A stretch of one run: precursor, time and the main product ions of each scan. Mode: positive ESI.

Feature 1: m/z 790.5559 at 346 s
772.521 (10); 772.545 (13);
772.560 (10); 772.576 (10);
773.586 (6); 790.548 (64);
790.556 (100); 790.564 (67)

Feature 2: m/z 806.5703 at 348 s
186.075 (4); 682.819 (7);
806.558 (100); 806.566 (41);
806.582 (55)

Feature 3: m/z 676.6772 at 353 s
338.331 (21); 338.338 (47);
338.346 (31); 339.335 (16);
339.342 (26); 339.348 (37);
339.353 (37); 632.870 (10);
676.672 (100); 676.686 (79)

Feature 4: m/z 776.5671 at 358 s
758.530 (14); 758.546 (23);
758.565 (18); 758.577 (14);
776.560 (64); 776.571 (100)

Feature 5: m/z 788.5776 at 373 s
770.545 (14); 770.553 (18);
770.565 (14); 770.573 (18);
770.588 (14); 786.123 (9);
788.569 (54); 788.577 (82);
788.589 (100)

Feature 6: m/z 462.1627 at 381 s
341.017 (14); 429.076 (17);
429.087 (31); 429.386 (7);
445.103 (34); 445.112 (100);
445.121 (72); 445.142 (17);
462.159 (62); 462.165 (24)

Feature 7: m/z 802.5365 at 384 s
784.558 (17); 784.578 (44);
784.590 (38); 800.069 (11);
802.532 (100)

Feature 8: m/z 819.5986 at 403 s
529.854 (5); 785.593 (15);
790.110 (10); 801.538 (15);
801.594 (15); 819.591 (100);
819.599 (80); 819.611 (20)

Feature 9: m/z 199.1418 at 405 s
98.973 (17); 98.981 (11);
111.114 (17); 111.124 (11);
158.004 (33); 158.008 (50);
158.011 (100); 158.015 (55);
158.018 (28); 199.145 (39)

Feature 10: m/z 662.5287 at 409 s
184.065 (3); 184.070 (7);
547.440 (3); 556.788 (3);
662.525 (71); 662.533 (100)

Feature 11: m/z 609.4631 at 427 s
355.064 (4); 609.461 (100)

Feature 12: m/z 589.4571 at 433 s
59.064 (10); 59.070 (5);
177.159 (5); 453.301 (5);
465.762 (5); 488.399 (5);
526.733 (5); 545.966 (10);
589.449 (100); 589.459 (79)

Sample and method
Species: Homo sapiens
Preparation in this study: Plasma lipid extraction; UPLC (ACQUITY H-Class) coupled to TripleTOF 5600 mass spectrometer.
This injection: material: plasma
Dataset: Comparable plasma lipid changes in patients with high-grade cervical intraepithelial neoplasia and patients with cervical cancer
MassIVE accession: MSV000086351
